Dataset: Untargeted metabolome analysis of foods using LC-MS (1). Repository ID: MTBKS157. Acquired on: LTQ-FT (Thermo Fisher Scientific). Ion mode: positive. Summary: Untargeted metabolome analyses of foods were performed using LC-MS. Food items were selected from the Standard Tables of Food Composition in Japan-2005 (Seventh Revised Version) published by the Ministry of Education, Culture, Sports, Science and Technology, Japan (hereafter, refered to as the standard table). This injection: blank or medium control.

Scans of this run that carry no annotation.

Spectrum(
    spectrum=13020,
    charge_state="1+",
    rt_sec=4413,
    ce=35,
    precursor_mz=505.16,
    msms=[
    (253.23,100),
    (311.60,8),
    (328.01,5),
    (450.95,6),
    (486.34,10),
    (487.65,7)
]
)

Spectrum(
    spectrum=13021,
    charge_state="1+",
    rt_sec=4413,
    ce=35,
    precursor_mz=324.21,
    msms=[
    (268.21,100)
]
)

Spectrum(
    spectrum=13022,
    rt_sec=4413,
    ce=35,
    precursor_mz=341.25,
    msms=[
    (253.22,7),
    (299.25,4),
    (323.32,100)
]
)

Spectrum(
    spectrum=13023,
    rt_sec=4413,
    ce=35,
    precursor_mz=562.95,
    msms=[
    (314.54,95),
    (409.52,61),
    (460.35,65),
    (502.39,75),
    (513.22,100)
]
)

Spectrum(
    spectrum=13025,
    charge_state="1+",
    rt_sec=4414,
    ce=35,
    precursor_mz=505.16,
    msms=[
    (253.08,100),
    (309.35,7),
    (328.08,7),
    (385.43,5),
    (446.42,7),
    (466.77,9),
    (486.52,8)
]
)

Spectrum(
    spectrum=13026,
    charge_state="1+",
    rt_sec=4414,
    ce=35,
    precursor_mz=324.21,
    msms=[
    (268.16,100)
]
)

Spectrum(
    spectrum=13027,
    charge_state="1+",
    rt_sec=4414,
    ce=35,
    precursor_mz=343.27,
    msms=[
    (247.38,5),
    (325.27,100)
]
)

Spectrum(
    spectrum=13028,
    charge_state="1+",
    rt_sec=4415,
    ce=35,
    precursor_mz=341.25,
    msms=[
    (163.20,9),
    (165.06,5),
    (171.11,8),
    (187.01,4),
    (233.20,4),
    (299.44,6),
    (305.32,12),
    (323.35,100)
]
)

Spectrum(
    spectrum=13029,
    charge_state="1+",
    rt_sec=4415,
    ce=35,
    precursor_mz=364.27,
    msms=[
    (109.09,16),
    (185.21,39),
    (199.25,40),
    (209.09,17),
    (252.46,20),
    (276.56,21),
    (277.35,58),
    (295.34,25),
    (319.87,15),
    (328.48,41),
    (342.22,33),
    (345.52,63),
    (346.20,100),
    (347.16,45)
]
)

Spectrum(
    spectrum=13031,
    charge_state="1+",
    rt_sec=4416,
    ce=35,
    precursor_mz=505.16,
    msms=[
    (211.94,11),
    (225.18,10),
    (253.03,100),
    (313.34,7),
    (357.23,7),
    (367.23,22),
    (469.89,7)
]
)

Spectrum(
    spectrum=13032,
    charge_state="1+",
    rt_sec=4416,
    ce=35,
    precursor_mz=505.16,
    msms=[
    (233.39,51),
    (253.22,28),
    (254.24,80),
    (282.41,67),
    (311.14,42),
    (323.23,27),
    (346.46,100),
    (371.11,30),
    (399.68,26),
    (418.13,24),
    (456.67,11),
    (464.78,11)
]
)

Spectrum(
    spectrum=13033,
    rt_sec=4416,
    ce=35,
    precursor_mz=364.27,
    msms=[
    (108.99,28),
    (113.20,9),
    (135.14,8),
    (160.26,9),
    (235.19,18),
    (249.11,10),
    (275.47,7),
    (277.00,10),
    (305.18,23),
    (310.45,25),
    (322.29,7),
    (327.98,25),
    (336.34,34),
    (346.27,100)
]
)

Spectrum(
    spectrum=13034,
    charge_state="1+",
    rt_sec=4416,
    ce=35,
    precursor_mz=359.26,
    msms=[
    (143.05,5),
    (210.62,4),
    (251.28,50),
    (253.23,10),
    (255.12,8),
    (265.30,6),
    (267.03,5),
    (269.26,5),
    (275.84,7),
    (299.30,5),
    (323.11,14),
    (341.27,100)
]
)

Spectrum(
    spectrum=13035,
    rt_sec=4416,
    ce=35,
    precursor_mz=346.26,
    msms=[
    (123.18,15),
    (165.03,8),
    (197.00,12),
    (202.93,13),
    (221.39,20),
    (241.18,14),
    (253.53,10),
    (275.31,54),
    (279.12,23),
    (288.16,11),
    (292.93,15),
    (303.53,9),
    (310.82,6),
    (328.34,100)
]
)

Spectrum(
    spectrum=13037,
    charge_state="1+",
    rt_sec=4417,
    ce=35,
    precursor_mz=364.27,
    msms=[
    (125.16,9),
    (135.01,25),
    (161.14,16),
    (170.94,15),
    (175.36,14),
    (180.06,11),
    (197.36,16),
    (199.11,21),
    (206.95,24),
    (222.96,11),
    (277.38,46),
    (322.94,29),
    (328.98,11),
    (346.17,100)
]
)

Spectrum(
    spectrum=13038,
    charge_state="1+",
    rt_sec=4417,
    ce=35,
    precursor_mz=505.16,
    msms=[
    (234.99,32),
    (253.16,90),
    (254.17,100),
    (255.42,23),
    (267.38,23),
    (311.38,35),
    (313.10,88),
    (432.72,42),
    (439.15,56),
    (455.87,39),
    (457.21,29),
    (461.98,28),
    (488.53,51),
    (490.21,41)
]
)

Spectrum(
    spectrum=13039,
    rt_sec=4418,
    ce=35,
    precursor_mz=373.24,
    msms=[
    (117.03,6),
    (143.02,5),
    (146.21,5),
    (186.63,10),
    (199.20,11),
    (207.39,5),
    (239.34,16),
    (251.18,5),
    (265.85,7),
    (279.17,30),
    (311.00,9),
    (327.23,8),
    (329.41,5),
    (355.29,100)
]
)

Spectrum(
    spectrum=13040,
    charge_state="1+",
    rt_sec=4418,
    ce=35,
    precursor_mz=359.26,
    msms=[
    (247.41,18),
    (251.27,29),
    (273.08,4),
    (323.45,4),
    (341.30,100)
]
)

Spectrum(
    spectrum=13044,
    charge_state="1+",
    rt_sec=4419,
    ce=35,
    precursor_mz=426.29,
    msms=[
    (149.22,30),
    (169.19,43),
    (258.22,15),
    (265.18,15),
    (281.42,30),
    (298.64,25),
    (325.15,52),
    (328.26,43),
    (337.47,74),
    (390.11,61),
    (391.57,100),
    (407.81,72),
    (408.63,92),
    (409.54,18)
]
)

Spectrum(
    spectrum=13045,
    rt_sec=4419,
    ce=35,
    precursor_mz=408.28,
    msms=[
    (190.15,15),
    (193.15,33),
    (210.06,58),
    (215.47,22),
    (249.11,45),
    (284.97,87),
    (310.06,22),
    (323.43,11),
    (367.28,24),
    (373.23,62),
    (376.84,84),
    (391.02,100)
]
)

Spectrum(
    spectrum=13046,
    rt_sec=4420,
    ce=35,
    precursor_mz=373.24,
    msms=[
    (124.86,10),
    (143.39,15),
    (161.15,11),
    (169.08,11),
    (213.13,10),
    (229.26,9),
    (243.16,34),
    (279.43,9),
    (281.32,61),
    (310.60,24),
    (320.20,18),
    (355.33,100),
    (356.00,19),
    (356.61,38)
]
)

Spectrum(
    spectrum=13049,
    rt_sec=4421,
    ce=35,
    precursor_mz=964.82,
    msms=[
    (946.57,100)
]
)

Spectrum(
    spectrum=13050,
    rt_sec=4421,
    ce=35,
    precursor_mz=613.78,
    msms=[
    (361.09,12),
    (407.12,14),
    (414.22,100),
    (415.32,24),
    (499.85,12),
    (509.82,37),
    (513.42,21),
    (539.56,16),
    (567.53,15),
    (595.47,51),
    (596.19,18)
]
)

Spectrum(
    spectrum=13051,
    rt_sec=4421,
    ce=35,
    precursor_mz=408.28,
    msms=[
    (231.47,61),
    (237.20,6),
    (243.50,36),
    (271.62,38),
    (289.36,19),
    (318.27,17),
    (323.33,53),
    (337.32,100),
    (367.18,79),
    (390.41,76),
    (391.02,9)
]
)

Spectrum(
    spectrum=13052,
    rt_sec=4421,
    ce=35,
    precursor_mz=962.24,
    msms=[
    (668.35,100),
    (915.62,90)
]
)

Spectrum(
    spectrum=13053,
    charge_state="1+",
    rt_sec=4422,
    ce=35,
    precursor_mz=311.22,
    msms=[
    (211.04,5),
    (217.12,5),
    (229.38,6),
    (235.25,6),
    (253.15,4),
    (275.33,6),
    (293.11,100)
]
)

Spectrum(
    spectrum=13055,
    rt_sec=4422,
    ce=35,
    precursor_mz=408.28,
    msms=[
    (242.12,82),
    (260.89,37),
    (265.56,36),
    (282.95,41),
    (299.14,97),
    (332.41,42),
    (337.67,56),
    (341.19,38),
    (355.07,35),
    (367.43,100),
    (373.15,37),
    (376.66,34),
    (390.66,97),
    (391.35,65)
]
)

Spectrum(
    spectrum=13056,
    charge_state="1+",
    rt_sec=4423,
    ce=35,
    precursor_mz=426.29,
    msms=[
    (181.31,18),
    (191.27,12),
    (207.15,13),
    (243.39,47),
    (246.35,18),
    (267.95,21),
    (269.46,47),
    (295.34,9),
    (343.73,42),
    (357.34,9),
    (391.03,22),
    (408.25,100)
]
)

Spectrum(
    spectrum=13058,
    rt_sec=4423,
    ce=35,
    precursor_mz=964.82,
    msms=[
    (888.30,33),
    (946.18,100)
]
)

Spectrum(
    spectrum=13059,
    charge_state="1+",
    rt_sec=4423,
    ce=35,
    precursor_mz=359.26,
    msms=[
    (215.16,5),
    (251.48,15),
    (265.27,33),
    (313.14,6),
    (322.96,10),
    (340.76,12),
    (341.39,100)
]
)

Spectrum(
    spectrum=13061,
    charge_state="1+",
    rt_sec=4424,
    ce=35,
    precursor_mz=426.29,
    msms=[
    (147.00,20),
    (257.08,100),
    (285.04,32),
    (298.29,44),
    (337.37,46),
    (357.14,67),
    (380.31,55),
    (382.00,20),
    (395.29,83),
    (398.26,34),
    (409.07,67)
]
)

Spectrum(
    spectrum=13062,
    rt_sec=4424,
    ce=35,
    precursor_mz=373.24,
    msms=[
    (118.96,9),
    (144.92,15),
    (157.03,7),
    (210.96,6),
    (247.27,6),
    (265.28,22),
    (279.34,37),
    (281.11,55),
    (281.72,11),
    (337.26,12),
    (345.51,30),
    (349.58,23),
    (355.14,100),
    (364.86,17)
]
)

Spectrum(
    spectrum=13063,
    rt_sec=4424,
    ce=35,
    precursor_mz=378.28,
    msms=[
    (127.02,23),
    (141.20,20),
    (169.11,13),
    (174.80,16),
    (180.11,9),
    (215.12,11),
    (283.66,27),
    (329.49,20),
    (332.32,12),
    (341.45,10),
    (342.27,9),
    (360.71,100),
    (361.49,16),
    (369.03,11)
]
)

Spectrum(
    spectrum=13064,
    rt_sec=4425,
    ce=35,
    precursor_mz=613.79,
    msms=[
    (169.86,100),
    (185.97,47),
    (267.18,29),
    (483.18,11),
    (526.67,44),
    (595.72,39)
]
)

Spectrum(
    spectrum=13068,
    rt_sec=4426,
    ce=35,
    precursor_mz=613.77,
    msms=[
    (220.22,21),
    (292.98,35),
    (361.37,17),
    (415.27,16),
    (485.43,100),
    (517.26,43),
    (529.34,23),
    (553.77,26),
    (554.42,28),
    (567.75,40),
    (572.18,27),
    (595.78,45),
    (596.47,30),
    (613.47,30)
]
)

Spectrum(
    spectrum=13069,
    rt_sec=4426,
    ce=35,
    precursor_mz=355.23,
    msms=[
    (225.16,5),
    (311.34,4),
    (313.78,21),
    (319.00,10),
    (337.23,100)
]
)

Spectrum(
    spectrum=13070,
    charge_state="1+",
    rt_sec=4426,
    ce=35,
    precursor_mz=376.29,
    msms=[
    (108.73,14),
    (114.95,36),
    (125.10,20),
    (192.26,26),
    (275.02,11),
    (280.84,10),
    (292.43,37),
    (309.04,10),
    (316.18,42),
    (327.22,100),
    (341.18,83),
    (349.40,18),
    (357.85,14),
    (359.06,40)
]
)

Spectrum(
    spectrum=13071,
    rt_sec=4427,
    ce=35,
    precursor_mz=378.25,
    msms=[
    (126.91,23),
    (136.89,35),
    (162.58,18),
    (171.00,42),
    (179.04,25),
    (216.30,30),
    (216.94,44),
    (227.23,31),
    (250.14,51),
    (261.45,22),
    (329.01,32),
    (343.26,100),
    (360.36,68),
    (361.29,53)
]
)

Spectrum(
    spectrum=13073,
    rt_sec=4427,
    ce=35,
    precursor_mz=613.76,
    msms=[
    (209.11,100),
    (219.13,21),
    (315.50,37),
    (357.26,62),
    (364.18,20),
    (369.02,24),
    (415.23,47),
    (449.12,46),
    (479.18,33),
    (500.26,82),
    (596.30,58)
]
)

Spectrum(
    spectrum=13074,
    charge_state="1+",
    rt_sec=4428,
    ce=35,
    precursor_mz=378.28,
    msms=[
    (133.06,22),
    (135.03,32),
    (162.88,20),
    (165.35,20),
    (170.71,20),
    (223.06,22),
    (225.34,17),
    (255.35,37),
    (277.29,29),
    (337.40,16),
    (351.34,16),
    (359.74,72),
    (360.64,100),
    (361.57,31)
]
)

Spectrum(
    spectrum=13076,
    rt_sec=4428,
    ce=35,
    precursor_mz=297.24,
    msms=[
    (138.83,5),
    (151.35,10),
    (213.20,6),
    (221.07,8),
    (237.10,5),
    (239.21,15),
    (256.05,5),
    (261.49,8),
    (265.26,16),
    (269.04,11),
    (279.26,100)
]
)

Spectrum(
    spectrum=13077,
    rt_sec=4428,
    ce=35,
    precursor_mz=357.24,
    msms=[
    (301.13,6),
    (315.97,12),
    (321.26,10),
    (325.31,6),
    (338.57,5),
    (339.36,100)
]
)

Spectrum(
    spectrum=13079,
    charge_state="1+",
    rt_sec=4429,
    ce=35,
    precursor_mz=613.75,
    msms=[
    (281.54,21),
    (300.11,24),
    (352.01,17),
    (397.32,43),
    (437.28,14),
    (455.54,23),
    (458.09,21),
    (480.53,23),
    (509.14,24),
    (510.61,23),
    (568.50,31),
    (578.28,28),
    (595.41,62),
    (604.99,100)
]
)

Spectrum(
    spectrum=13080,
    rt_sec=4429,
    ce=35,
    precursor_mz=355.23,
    msms=[
    (225.18,8),
    (241.17,6),
    (261.27,7),
    (309.06,4),
    (311.30,4),
    (313.92,33),
    (319.29,7),
    (332.04,7),
    (337.32,100)
]
)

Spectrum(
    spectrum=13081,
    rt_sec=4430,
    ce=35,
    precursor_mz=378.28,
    msms=[
    (123.15,54),
    (124.56,17),
    (152.94,27),
    (157.17,18),
    (169.02,21),
    (182.97,13),
    (187.31,16),
    (240.88,22),
    (289.21,41),
    (306.30,30),
    (351.19,18),
    (360.10,100),
    (361.12,51),
    (365.43,26)
]
)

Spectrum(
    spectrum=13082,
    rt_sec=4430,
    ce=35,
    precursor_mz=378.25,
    msms=[
    (115.11,50),
    (144.54,44),
    (150.99,56),
    (161.39,41),
    (165.00,87),
    (168.96,46),
    (185.71,31),
    (198.70,48),
    (221.16,32),
    (275.15,63),
    (328.94,66),
    (342.36,59),
    (359.13,43),
    (361.30,100)
]
)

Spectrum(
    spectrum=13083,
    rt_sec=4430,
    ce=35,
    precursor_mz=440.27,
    msms=[
    (234.36,48),
    (267.02,29),
    (279.38,87),
    (409.29,74),
    (422.14,100),
    (423.25,55)
]
)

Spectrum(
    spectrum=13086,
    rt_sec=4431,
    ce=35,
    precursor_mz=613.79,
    msms=[
    (357.06,38),
    (507.34,53),
    (526.01,12),
    (591.89,100),
    (595.32,39)
]
)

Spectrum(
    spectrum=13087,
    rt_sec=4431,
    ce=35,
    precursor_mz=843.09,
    msms=[
    (382.18,76),
    (391.31,60),
    (583.41,100),
    (762.81,36)
]
)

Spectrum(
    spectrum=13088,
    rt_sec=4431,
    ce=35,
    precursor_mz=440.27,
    msms=[
    (185.11,34),
    (268.51,22),
    (326.96,56),
    (377.19,50),
    (381.60,74),
    (382.39,41),
    (384.15,78),
    (422.49,100)
]
)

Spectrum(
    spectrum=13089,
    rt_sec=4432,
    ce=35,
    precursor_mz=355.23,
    msms=[
    (180.12,4),
    (225.01,5),
    (241.32,5),
    (243.03,9),
    (271.19,8),
    (313.02,4),
    (313.87,26),
    (337.21,100)
]
)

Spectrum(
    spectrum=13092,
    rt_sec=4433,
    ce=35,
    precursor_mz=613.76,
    msms=[
    (189.65,13),
    (304.58,100),
    (335.31,11),
    (455.14,65),
    (472.93,30),
    (475.23,22),
    (516.47,67),
    (564.24,18),
    (565.57,80),
    (568.50,84),
    (596.25,83),
    (596.87,56)
]
)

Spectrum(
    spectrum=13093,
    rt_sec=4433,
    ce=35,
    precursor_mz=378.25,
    msms=[
    (132.82,28),
    (144.63,31),
    (169.08,35),
    (177.02,15),
    (178.96,10),
    (209.25,14),
    (216.50,24),
    (279.93,36),
    (288.64,32),
    (320.21,12),
    (334.87,21),
    (359.23,29),
    (360.50,100),
    (361.31,41)
]
)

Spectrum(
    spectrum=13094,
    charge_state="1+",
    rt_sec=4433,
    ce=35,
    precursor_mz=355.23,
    msms=[
    (169.17,8),
    (187.12,5),
    (202.95,5),
    (257.12,7),
    (265.34,4),
    (296.60,4),
    (315.86,12),
    (339.27,100),
    (340.96,5)
]
)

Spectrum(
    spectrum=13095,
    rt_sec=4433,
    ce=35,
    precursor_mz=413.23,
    msms=[
    (146.89,30),
    (175.00,32),
    (199.09,36),
    (237.68,44),
    (282.08,42),
    (297.74,55),
    (309.87,50),
    (311.19,100),
    (315.32,68),
    (339.84,76),
    (353.04,66),
    (355.28,47),
    (394.67,40),
    (395.47,60)
]
)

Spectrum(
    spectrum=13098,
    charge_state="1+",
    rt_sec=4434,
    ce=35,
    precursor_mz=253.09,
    msms=[
    (59.91,5),
    (147.32,3),
    (151.03,34),
    (151.96,6),
    (168.90,3),
    (191.35,4),
    (195.19,4),
    (217.33,3),
    (225.20,11),
    (235.51,5),
    (236.83,5),
    (239.05,7),
    (240.08,3),
    (253.08,100)
]
)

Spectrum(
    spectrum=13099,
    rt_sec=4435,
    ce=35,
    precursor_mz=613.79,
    msms=[
    (176.93,34),
    (331.93,100),
    (426.42,63),
    (553.46,46),
    (556.05,54)
]
)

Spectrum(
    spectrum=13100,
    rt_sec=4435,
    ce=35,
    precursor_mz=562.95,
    msms=[
    (175.06,100),
    (289.27,64),
    (315.11,93),
    (323.46,63),
    (454.46,59)
]
)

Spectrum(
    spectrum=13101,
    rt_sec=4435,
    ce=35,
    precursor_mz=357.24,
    msms=[
    (108.97,6),
    (205.08,5),
    (315.62,5),
    (339.31,100),
    (342.07,6)
]
)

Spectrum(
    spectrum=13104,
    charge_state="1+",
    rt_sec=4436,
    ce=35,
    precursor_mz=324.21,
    msms=[
    (268.14,100)
]
)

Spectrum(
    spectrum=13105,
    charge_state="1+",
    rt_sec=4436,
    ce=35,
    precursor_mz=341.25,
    msms=[
    (121.02,9),
    (243.27,5),
    (247.14,12),
    (323.38,100)
]
)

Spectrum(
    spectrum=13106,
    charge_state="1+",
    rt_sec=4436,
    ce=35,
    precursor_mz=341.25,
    msms=[
    (294.34,7),
    (307.22,9),
    (325.35,100)
]
)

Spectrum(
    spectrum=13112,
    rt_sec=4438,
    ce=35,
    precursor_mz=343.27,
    msms=[
    (294.17,5),
    (307.39,7),
    (325.28,100)
]
)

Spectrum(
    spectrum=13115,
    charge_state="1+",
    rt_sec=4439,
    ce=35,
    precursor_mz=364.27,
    msms=[
    (123.10,24),
    (137.00,11),
    (141.07,30),
    (168.82,37),
    (259.39,15),
    (268.44,28),
    (281.39,51),
    (287.35,23),
    (295.18,100),
    (308.56,25),
    (329.01,27),
    (333.19,24),
    (344.83,26),
    (346.22,86)
]
)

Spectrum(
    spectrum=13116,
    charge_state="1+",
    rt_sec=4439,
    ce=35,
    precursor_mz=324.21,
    msms=[
    (268.23,100)
]
)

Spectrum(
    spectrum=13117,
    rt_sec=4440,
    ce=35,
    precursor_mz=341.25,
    msms=[
    (247.36,8),
    (323.23,100)
]
)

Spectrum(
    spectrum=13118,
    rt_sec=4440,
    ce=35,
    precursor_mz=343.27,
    msms=[
    (307.34,5),
    (325.21,100)
]
)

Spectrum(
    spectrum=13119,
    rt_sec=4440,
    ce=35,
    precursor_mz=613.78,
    msms=[
    (308.45,9),
    (325.10,77),
    (525.39,52),
    (526.68,28),
    (577.36,68),
    (583.45,59),
    (595.67,78),
    (604.74,100)
]
)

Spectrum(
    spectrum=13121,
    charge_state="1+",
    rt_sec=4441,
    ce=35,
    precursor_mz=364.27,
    msms=[
    (109.03,8),
    (147.08,13),
    (154.96,7),
    (161.05,5),
    (170.96,7),
    (179.27,15),
    (183.24,16),
    (206.28,7),
    (209.19,6),
    (243.75,7),
    (279.33,27),
    (295.35,11),
    (345.89,100),
    (347.17,20)
]
)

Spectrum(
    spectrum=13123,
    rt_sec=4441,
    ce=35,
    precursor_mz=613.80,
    msms=[
    (305.79,67),
    (323.71,28),
    (326.99,57),
    (386.07,60),
    (486.54,100),
    (525.97,31)
]
)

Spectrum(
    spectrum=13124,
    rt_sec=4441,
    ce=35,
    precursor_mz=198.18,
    msms=[
    (69.11,29),
    (78.83,40),
    (82.63,78),
    (86.09,44),
    (92.94,100),
    (95.05,32),
    (96.97,98),
    (99.05,24),
    (121.08,47),
    (123.12,23),
    (124.77,56),
    (158.97,66),
    (176.99,38),
    (180.25,42)
]
)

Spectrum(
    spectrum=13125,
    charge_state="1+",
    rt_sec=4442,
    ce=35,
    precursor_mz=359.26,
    msms=[
    (118.88,22),
    (126.78,30),
    (201.17,23),
    (203.06,47),
    (221.37,29),
    (252.10,67),
    (266.35,41),
    (289.29,85),
    (302.99,27),
    (310.84,41),
    (314.26,27),
    (325.24,49),
    (342.05,100),
    (343.23,86)
]
)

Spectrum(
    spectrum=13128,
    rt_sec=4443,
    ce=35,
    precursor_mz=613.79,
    msms=[
    (309.30,82),
    (313.23,78),
    (455.20,30),
    (492.33,61),
    (544.26,30),
    (557.54,27),
    (595.19,100)
]
)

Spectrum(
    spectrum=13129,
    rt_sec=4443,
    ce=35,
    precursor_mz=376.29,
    msms=[
    (265.27,7),
    (272.98,4),
    (289.32,6),
    (327.23,21),
    (341.15,22),
    (345.00,16),
    (358.82,100),
    (359.51,7),
    (367.10,14)
]
)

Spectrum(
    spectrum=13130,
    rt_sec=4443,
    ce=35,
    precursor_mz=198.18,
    msms=[
    (79.14,26),
    (82.88,85),
    (85.99,20),
    (93.34,90),
    (111.03,17),
    (114.09,100),
    (121.06,36),
    (125.05,60),
    (127.81,20),
    (138.01,16),
    (156.22,79),
    (156.96,17),
    (180.14,27),
    (188.84,32)
]
)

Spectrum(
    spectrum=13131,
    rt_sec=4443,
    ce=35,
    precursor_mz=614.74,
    msms=[
    (471.60,37),
    (531.07,28),
    (583.18,35),
    (595.87,100),
    (597.44,67),
    (598.37,22)
]
)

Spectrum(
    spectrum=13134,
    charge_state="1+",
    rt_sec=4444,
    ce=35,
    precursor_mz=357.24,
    msms=[
    (251.26,22),
    (265.36,7),
    (323.14,15),
    (341.18,100)
]
)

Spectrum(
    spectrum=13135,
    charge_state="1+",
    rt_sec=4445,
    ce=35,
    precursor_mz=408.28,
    msms=[
    (199.07,18),
    (272.84,24),
    (301.00,50),
    (311.47,82),
    (323.54,17),
    (390.30,100)
]
)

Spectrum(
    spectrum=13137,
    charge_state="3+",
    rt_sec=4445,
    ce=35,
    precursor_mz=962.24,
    msms=[
    (1906.68,51),
    (1940.85,39),
    (1952.53,30),
    (1956.62,30),
    (1959.61,28),
    (1968.04,97),
    (1971.36,45),
    (1977.73,100),
    (1983.18,78),
    (1985.68,56),
    (1991.68,79),
    (1995.44,40),
    (1997.32,76),
    (1999.47,97)
]
)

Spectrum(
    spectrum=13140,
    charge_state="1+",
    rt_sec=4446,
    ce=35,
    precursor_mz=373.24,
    msms=[
    (165.28,9),
    (169.25,9),
    (171.20,8),
    (183.45,5),
    (201.14,5),
    (229.21,6),
    (243.40,21),
    (279.41,57),
    (281.32,24),
    (285.14,11),
    (291.26,16),
    (337.13,19),
    (355.36,100),
    (364.38,16)
]
)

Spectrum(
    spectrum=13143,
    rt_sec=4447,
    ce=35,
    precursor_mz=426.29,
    msms=[
    (233.31,36),
    (289.48,23),
    (355.05,100)
]
)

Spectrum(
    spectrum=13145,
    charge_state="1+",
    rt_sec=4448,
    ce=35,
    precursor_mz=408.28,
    msms=[
    (136.07,53),
    (162.97,25),
    (172.94,20),
    (189.16,26),
    (198.64,27),
    (230.85,73),
    (269.28,69),
    (287.10,42),
    (337.24,44),
    (355.13,100),
    (358.83,60),
    (371.93,19),
    (389.98,11),
    (390.96,25)
]
)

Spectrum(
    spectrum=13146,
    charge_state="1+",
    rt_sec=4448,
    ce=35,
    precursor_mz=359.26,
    msms=[
    (148.02,13),
    (150.98,5),
    (201.09,5),
    (205.21,5),
    (233.44,7),
    (251.29,18),
    (254.75,8),
    (265.36,24),
    (283.98,6),
    (313.64,8),
    (323.17,15),
    (340.12,16),
    (341.27,100),
    (342.17,6)
]
)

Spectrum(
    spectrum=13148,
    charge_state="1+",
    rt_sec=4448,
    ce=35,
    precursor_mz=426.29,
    msms=[
    (153.07,31),
    (182.91,27),
    (226.94,19),
    (242.49,21),
    (253.17,56),
    (295.98,23),
    (312.26,28),
    (339.18,40),
    (340.64,19),
    (342.76,45),
    (366.61,28),
    (390.74,25),
    (407.65,84),
    (408.48,100)
]
)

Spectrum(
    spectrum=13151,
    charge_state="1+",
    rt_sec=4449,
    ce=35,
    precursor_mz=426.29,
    msms=[
    (271.99,18),
    (280.03,21),
    (281.26,100),
    (283.37,13),
    (297.30,25),
    (331.41,28),
    (342.29,32),
    (357.27,17),
    (370.17,43),
    (380.33,22),
    (384.09,36),
    (407.88,16),
    (408.48,30)
]
)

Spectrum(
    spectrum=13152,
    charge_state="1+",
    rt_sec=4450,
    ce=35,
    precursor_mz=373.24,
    msms=[
    (157.07,40),
    (217.15,13),
    (253.34,6),
    (279.17,70),
    (281.15,9),
    (301.97,8),
    (306.19,9),
    (355.20,100),
    (371.02,26)
]
)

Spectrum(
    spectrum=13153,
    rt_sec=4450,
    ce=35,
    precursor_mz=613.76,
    msms=[
    (265.01,21),
    (335.30,16),
    (351.19,11),
    (399.31,13),
    (411.10,19),
    (415.36,39),
    (473.55,9),
    (500.25,7),
    (547.34,24),
    (560.35,13),
    (564.16,78),
    (567.20,27),
    (569.07,7),
    (595.76,100)
]
)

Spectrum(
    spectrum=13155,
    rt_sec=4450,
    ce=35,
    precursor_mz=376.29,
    msms=[
    (177.32,22),
    (183.07,9),
    (212.50,12),
    (235.19,10),
    (238.99,9),
    (286.87,18),
    (291.35,24),
    (313.15,16),
    (341.40,86),
    (347.87,20),
    (357.92,21),
    (358.91,100),
    (359.53,15),
    (361.32,16)
]
)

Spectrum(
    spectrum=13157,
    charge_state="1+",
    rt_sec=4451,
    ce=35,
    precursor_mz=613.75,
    msms=[
    (176.85,35),
    (321.61,100),
    (326.26,9),
    (410.99,54),
    (471.09,51),
    (571.83,17),
    (577.09,26),
    (581.98,52),
    (595.07,43),
    (613.99,79)
]
)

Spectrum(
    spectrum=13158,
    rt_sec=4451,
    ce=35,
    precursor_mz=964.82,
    msms=[
    (667.11,61),
    (709.76,51),
    (862.26,100),
    (946.93,23)
]
)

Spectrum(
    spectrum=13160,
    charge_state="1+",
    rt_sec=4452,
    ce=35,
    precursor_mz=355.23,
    msms=[
    (313.89,15),
    (319.26,7),
    (331.92,5),
    (337.24,100)
]
)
